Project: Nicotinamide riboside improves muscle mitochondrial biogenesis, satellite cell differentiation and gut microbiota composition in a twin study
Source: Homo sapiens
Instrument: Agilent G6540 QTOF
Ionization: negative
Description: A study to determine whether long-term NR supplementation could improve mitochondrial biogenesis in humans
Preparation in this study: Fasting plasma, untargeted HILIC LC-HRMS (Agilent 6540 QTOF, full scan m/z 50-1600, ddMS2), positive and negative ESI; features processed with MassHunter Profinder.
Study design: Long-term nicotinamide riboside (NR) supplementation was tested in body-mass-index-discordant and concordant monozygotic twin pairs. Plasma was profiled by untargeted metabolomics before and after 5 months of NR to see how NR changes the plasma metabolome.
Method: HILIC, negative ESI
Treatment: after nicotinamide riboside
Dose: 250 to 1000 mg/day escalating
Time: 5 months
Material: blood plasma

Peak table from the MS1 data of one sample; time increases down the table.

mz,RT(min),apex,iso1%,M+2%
338.992,5.53,9.3e2,-,-
336.990,5.54,9.0e2,-,-
316.993,5.54,8.6e2,-,-
610.999,5.54,8.4e2,-,-
386.992,5.56,1.1e3,-,-
186.104,5.56,8.5e2,-,-
620.998,5.56,8.3e2,-,-
368.995,5.56,8.2e2,-,-
499.004,5.58,8.2e2,-,-
652.994,5.60,8.8e2,-,-
776.998,5.60,8.7e2,-,-
225.062,5.61,8.1e2,-,-
452.924,5.62,1.1e3,-,-
384.936,5.62,1.0e3,-,-
520.911,5.62,9.8e2,-,-
622.997,5.62,8.0e2,-,-
316.950,5.63,1.2e3,-,-
374.989,5.63,9.8e2,-,-
218.987,5.64,8.1e2,-,-
390.997,5.65,1.2e3,-,-
450.994,5.65,1.0e3,-,-
538.998,5.66,8.0e2,-,-
298.991,5.67,8.3e2,-,-
506.996,5.68,1.0e3,-,-
252.991,5.68,9.1e2,-,-
296.998,5.68,8.9e2,-,-
504.999,5.68,8.1e2,-,-
472.992,5.69,9.2e2,-,-
584.999,5.69,8.6e2,-,-
462.993,5.69,8.3e2,-,-
590.992,5.69,8.1e2,-,-
378.997,5.70,9.6e2,-,-
432.994,5.70,9.2e2,-,-
256.988,5.70,8.3e2,-,-
482.999,5.71,9.5e2,-,-
442.994,5.71,9.0e2,-,-
490.991,5.71,8.8e2,-,-
416.997,5.71,8.4e2,-,-
426.994,5.72,9.0e2,-,-
374.991,5.73,1.1e3,-,-
398.997,5.74,8.7e2,-,-
565.007,5.74,8.3e2,-,-
458.990,5.75,1.0e3,-,-
555.000,5.75,9.6e2,-,-
346.993,5.75,8.8e2,-,-
687.008,5.75,8.1e2,-,-
388.998,5.75,8.0e2,-,-
658.995,5.76,1.0e3,-,-
683.000,5.77,1.1e3,-,-
583.003,5.77,9.6e2,-,-
392.986,5.77,9.1e2,-,-
727.004,5.77,8.7e2,-,-
616.998,5.77,8.0e2,-,-
500.997,5.79,1.1e3,-,-
613.001,5.79,1.1e3,-,-
286.988,5.79,9.4e2,-,-
487.001,5.79,9.0e2,-,-
540.998,5.79,9.0e2,-,-
274.996,5.79,8.9e2,-,-
715.005,5.79,8.7e2,-,-
488.993,5.79,8.4e2,-,-
785.006,5.79,8.1e2,-,-
320.993,5.79,8.0e2,-,-
400.994,5.80,1.2e3,-,-
408.994,5.80,1.2e3,-,-
473.000,5.80,1.2e3,-,-
470.997,5.80,1.1e3,-,-
419.001,5.80,1.1e3,-,-
490.994,5.80,1.0e3,-,-
597.002,5.80,9.5e2,-,-
533.002,5.80,9.4e2,-,-
517.001,5.80,9.4e2,-,-
503.000,5.80,9.1e2,-,-
677.002,5.80,9.0e2,-,-
605.000,5.80,8.9e2,-,-
531.002,5.80,8.9e2,-,-
432.999,5.80,8.9e2,-,-
763.003,5.80,8.6e2,-,-
601.003,5.80,8.5e2,-,-
258.996,5.80,8.1e2,-,-
307.000,5.81,1.2e3,-,-
368.994,5.81,1.0e3,-,-
566.998,5.81,1.0e3,-,-
426.990,5.81,1.0e3,-,-
468.993,5.81,9.3e2,-,-
346.997,5.81,9.2e2,-,-
673.006,5.81,8.7e2,-,-
572.996,5.81,8.7e2,-,-
688.995,5.81,8.2e2,-,-
354.994,5.81,8.1e2,-,-
292.989,5.82,9.8e2,-,-
414.999,5.82,8.8e2,-,-
739.004,5.82,8.5e2,-,-
348.999,5.82,8.1e2,-,-
455.000,5.83,9.3e2,-,-
474.993,5.83,8.1e2,-,-
452.996,5.84,1.0e3,-,-
518.998,5.84,9.5e2,-,-
396.995,5.85,1.1e3,-,-
879.006,5.85,9.4e2,-,-
536.999,5.85,8.1e2,-,-
515.002,5.86,9.7e2,-,-
633.005,5.86,8.3e2,-,-
498.995,5.87,9.0e2,-,-
695.008,5.87,8.8e2,-,-
424.991,5.87,8.2e2,-,-
602.995,5.88,8.9e2,-,-
486.995,5.88,8.9e2,-,-
588.994,5.88,8.5e2,-,-
322.993,5.88,8.0e2,-,-
422.997,5.89,9.2e2,-,-
834.997,5.89,8.4e2,-,-
318.992,5.91,9.9e2,-,-
436.994,5.91,9.8e2,-,-
568.997,5.91,9.4e2,-,-
394.987,5.91,9.1e2,-,-
314.991,5.92,1.0e3,-,-
699.002,5.92,1.0e3,-,-
448.998,5.92,9.7e2,-,-
360.992,5.92,8.5e2,-,-
594.998,5.92,8.0e2,-,-
570.995,5.92,8.0e2,-,-
356.997,5.93,1.2e3,-,-
516.991,5.93,1.1e3,-,-
135.030,5.93,9.6e2,-,-
113.989,5.93,9.5e2,-,-
600.991,5.93,9.4e2,-,-
763.003,5.93,9.3e2,-,-
542.999,5.93,8.9e2,-,-
450.992,5.93,8.9e2,-,-
336.991,5.93,8.5e2,-,-
392.987,5.93,8.4e2,-,-
677.004,5.93,8.2e2,-,-
300.992,5.94,1.2e3,-,-
402.996,5.94,8.9e2,-,-
494.993,5.94,8.9e2,-,-
507.000,5.94,8.3e2,-,-
747.002,5.94,8.2e2,-,-
396.997,5.95,8.2e2,-,-
202.996,5.95,8.1e2,-,-
338.994,5.96,9.5e2,-,-
484.999,5.96,8.6e2,-,-
660.999,5.96,8.5e2,-,-
446.997,5.96,8.4e2,-,-
705.001,5.97,1.0e3,-,-
516.999,5.98,8.2e2,-,-
454.994,5.99,9.6e2,-,-
685.000,5.99,9.0e2,-,-
608.999,5.99,8.1e2,-,-
484.991,6.00,8.7e2,-,-
680.999,6.00,8.2e2,-,-
489.000,6.00,8.0e2,-,-
406.995,6.01,1.1e3,-,-
438.995,6.01,9.6e2,-,-
376.995,6.01,8.6e2,-,-
589.000,6.01,8.2e2,-,-
440.992,6.03,8.8e2,-,-
414.998,6.03,8.1e2,-,-
488.993,6.03,8.1e2,-,-
418.994,6.04,8.7e2,-,-
430.992,6.04,8.5e2,-,-
384.994,6.05,1.0e3,-,-
306.999,6.05,9.2e2,-,-
396.994,6.05,8.1e2,-,-
631.006,6.05,8.0e2,-,-
318.987,6.06,1.3e3,-,-
230.986,6.06,1.0e3,-,-
248.963,6.06,1.0e3,-,-
372.999,6.06,9.5e2,-,-
490.997,6.06,9.2e2,-,-
482.994,6.06,9.1e2,-,-
518.991,6.06,8.9e2,-,-
733.006,6.06,8.6e2,-,-
466.997,6.06,8.6e2,-,-
592.997,6.06,8.3e2,-,-
564.997,6.06,8.2e2,-,-
537.003,6.06,8.2e2,-,-
597.001,6.06,8.0e2,-,-
300.994,6.07,1.2e3,-,-
574.997,6.07,9.6e2,-,-
622.998,6.07,8.5e2,-,-
400.992,6.08,1.2e3,-,-
637.003,6.08,8.5e2,-,-
336.993,6.08,8.4e2,-,-
749.002,6.08,8.1e2,-,-
662.997,6.08,8.1e2,-,-
324.991,6.08,8.0e2,-,-
356.996,6.09,1.2e3,-,-
582.997,6.09,8.0e2,-,-
579.012,6.10,8.1e2,-,-
372.996,6.11,1.2e3,-,-
506.997,6.12,9.4e2,-,-
256.986,6.12,8.9e2,-,-
344.991,6.12,8.4e2,-,-
552.998,6.13,9.6e2,-,-
704.997,6.13,8.2e2,-,-
572.998,6.13,8.0e2,-,-
390.997,6.15,1.0e3,-,-
342.988,6.15,9.8e2,-,-
641.001,6.15,8.1e2,-,-
644.996,6.16,1.0e3,-,-
324.995,6.16,9.1e2,-,-
470.994,6.16,8.4e2,-,-
725.003,6.17,8.9e2,-,-
296.996,6.17,8.3e2,-,-
504.994,6.18,8.7e2,-,-
370.999,6.18,8.3e2,-,-
402.993,6.19,9.6e2,-,-
484.996,6.19,9.0e2,-,-
430.995,6.19,8.9e2,-,-
620.998,6.19,8.6e2,-,-
344.985,6.19,8.2e2,-,-
218.989,6.20,1.2e3,-,-
560.991,6.20,9.3e2,-,-
444.987,6.20,8.2e2,-,-
588.995,6.20,8.2e2,-,-
374.993,6.21,1.1e3,-,-
512.993,6.21,8.3e2,-,-
508.996,6.21,8.1e2,-,-
244.990,6.22,1.1e3,-,-
340.998,6.22,9.4e2,-,-
428.995,6.22,8.2e2,-,-
614.999,6.23,1.0e3,-,-
418.994,6.23,9.6e2,-,-
544.999,6.23,8.1e2,-,-
456.995,6.24,1.1e3,-,-
324.992,6.24,1.0e3,-,-
433.002,6.24,9.8e2,-,-
590.997,6.24,8.3e2,-,-
314.991,6.25,1.2e3,-,-
376.990,6.25,1.2e3,-,-
322.994,6.25,1.1e3,-,-
473.000,6.25,9.9e2,-,-
388.997,6.25,9.3e2,-,-
528.999,6.25,9.3e2,-,-
661.003,6.25,9.1e2,-,-
514.997,6.25,8.5e2,-,-
510.999,6.25,8.3e2,-,-
346.993,6.25,8.1e2,-,-
127.052,6.26,1.0e3,-,-
438.997,6.26,9.7e2,-,-
226.994,6.26,9.5e2,-,-
170.990,6.26,9.0e2,-,-
717.001,6.26,9.0e2,-,-
633.002,6.26,8.8e2,-,-
598.996,6.26,8.8e2,-,-
334.996,6.26,8.7e2,-,-
631.004,6.26,8.6e2,-,-
474.997,6.26,8.5e2,-,-
551.001,6.26,8.5e2,-,-
305.000,6.26,8.5e2,-,-
338.997,6.26,8.4e2,-,-
487.007,6.26,8.1e2,-,-
318.995,6.27,1.1e3,-,-
400.998,6.27,1.1e3,-,-
549.002,6.27,1.0e3,-,-
396.994,6.27,9.6e2,-,-
332.998,6.27,8.9e2,-,-
697.003,6.27,8.8e2,-,-
230.988,6.27,8.5e2,-,-
494.992,6.27,8.4e2,-,-
250.996,6.27,8.3e2,-,-
465.001,6.28,1.0e3,-,-
416.997,6.28,9.5e2,-,-
544.988,6.28,8.8e2,-,-
281.034,6.28,8.3e2,-,-
505.003,6.28,8.2e2,-,-
705.011,6.28,8.1e2,-,-
520.996,6.28,8.1e2,-,-
581.004,6.28,8.0e2,-,-
458.992,6.29,1.1e3,-,-
540.995,6.29,9.5e2,-,-
450.999,6.29,9.3e2,-,-
523.001,6.30,1.0e3,-,-
550.991,6.30,8.2e2,-,-
390.998,6.31,1.1e3,-,-
500.995,6.31,9.2e2,-,-
338.992,6.31,8.7e2,-,-
316.992,6.32,9.8e2,-,-
570.999,6.32,9.3e2,-,-
302.990,6.32,8.8e2,-,-
268.989,6.34,9.7e2,-,-
562.998,6.34,9.1e2,-,-
606.995,6.34,8.8e2,-,-
480.993,6.34,8.5e2,-,-
356.993,6.35,9.9e2,-,-
485.000,6.35,9.6e2,-,-
602.999,6.35,8.4e2,-,-
556.994,6.35,8.3e2,-,-
576.996,6.36,8.4e2,-,-
548.998,6.37,1.2e3,-,-
188.982,6.37,1.0e3,-,-
131.046,6.38,1.2e3,-,-
502.993,6.38,9.8e2,-,-
726.994,6.38,8.8e2,-,-
422.997,6.38,8.6e2,-,-
300.996,6.38,8.0e2,-,-
340.998,6.38,8.0e2,-,-
1057.997,6.39,1.1e3,-,-
388.995,6.39,8.1e2,-,-
1383.031,6.40,1.2e3,64,-
711.000,6.40,1.0e3,-,-
384.991,6.40,9.4e2,-,-
452.988,6.40,8.5e2,-,-
490.996,6.41,9.1e2,-,-
1405.012,6.41,8.8e2,60,-
372.995,6.41,8.7e2,-,-
456.997,6.41,8.5e2,-,-
380.996,6.42,8.8e2,-,-
542.997,6.42,8.7e2,-,-
364.994,6.42,8.4e2,-,-
1382.026,6.42,8.3e2,-,-
318.987,6.43,8.9e2,-,-
488.997,6.43,8.8e2,-,-
356.998,6.44,1.0e3,-,-
532.996,6.44,1.0e3,-,-
711.990,6.44,9.7e2,-,-
290.991,6.44,9.1e2,-,-
291.084,6.44,8.6e2,-,-
1080.992,6.44,8.3e2,-,-
410.996,6.44,8.2e2,-,-
687.002,6.45,1.1e3,-,-
244.991,6.45,1.1e3,-,-
693.008,6.45,8.8e2,-,-
410.991,6.45,8.6e2,-,-
484.993,6.46,9.3e2,-,-
374.993,6.47,1.1e3,-,-
434.989,6.47,8.4e2,-,-
383.000,6.47,8.1e2,-,-
498.995,6.48,9.9e2,-,-
394.992,6.48,9.6e2,-,-
739.001,6.48,8.3e2,-,-
637.000,6.48,8.1e2,-,-
428.997,6.49,1.1e3,-,-
466.997,6.49,9.5e2,-,-
513.000,6.49,9.0e2,-,-
671.003,6.49,8.2e2,-,-
613.009,6.49,8.2e2,-,-
619.010,6.49,8.1e2,-,-
304.987,6.50,9.7e2,-,-
448.998,6.50,8.9e2,-,-
594.996,6.50,8.5e2,-,-
174.088,6.51,1.2e3,-,-
268.987,6.51,1.1e3,-,-
406.999,6.51,9.4e2,-,-
430.994,6.51,9.3e2,-,-
322.992,6.51,8.4e2,-,-
450.991,6.51,8.2e2,-,-
408.995,6.52,1.1e3,-,-
734.986,6.52,1.0e3,-,-
494.994,6.52,1.0e3,-,-
252.992,6.52,8.9e2,-,-
646.997,6.52,8.5e2,-,-
574.998,6.52,8.3e2,-,-
440.996,6.53,9.5e2,-,-
442.992,6.53,8.7e2,-,-
677.008,6.53,8.5e2,-,-
340.991,6.53,8.0e2,-,-
669.007,6.54,1.0e3,-,-
546.998,6.54,9.4e2,-,-
350.992,6.55,1.0e3,-,-
368.997,6.56,1.0e3,-,-
588.999,6.56,8.7e2,-,-
618.999,6.56,8.2e2,-,-
704.999,6.56,8.1e2,-,-
598.995,6.56,8.0e2,-,-
418.995,6.57,1.0e3,-,-
468.996,6.57,9.3e2,-,-
374.988,6.58,1.0e3,-,-
476.990,6.58,8.1e2,-,-
434.992,6.59,1.0e3,-,-
186.104,6.59,9.8e2,-,-
240.990,6.59,8.5e2,-,-
472.995,6.61,9.0e2,-,-
444.990,6.61,8.9e2,-,-
622.995,6.61,8.0e2,-,-
340.995,6.61,8.0e2,-,-
334.995,6.62,1.0e3,-,-
564.997,6.62,9.1e2,-,-
360.995,6.64,9.5e2,-,-
346.995,6.64,8.7e2,-,-
580.997,6.64,8.7e2,-,-
577.003,6.65,9.3e2,-,-
316.994,6.66,9.6e2,-,-
498.999,6.66,8.4e2,-,-
545.000,6.66,8.3e2,-,-
460.993,6.66,8.2e2,-,-
438.998,6.67,8.9e2,-,-
515.001,6.67,8.7e2,-,-
482.995,6.67,8.6e2,-,-
512.995,6.67,8.4e2,-,-
516.997,6.67,8.4e2,-,-
572.996,6.67,8.1e2,-,-
324.994,6.68,1.2e3,-,-
634.999,6.68,9.1e2,-,-
556.994,6.68,8.2e2,-,-
336.989,6.69,8.1e2,-,-
450.995,6.70,9.2e2,-,-
631.000,6.70,8.4e2,-,-
268.987,6.71,1.1e3,-,-
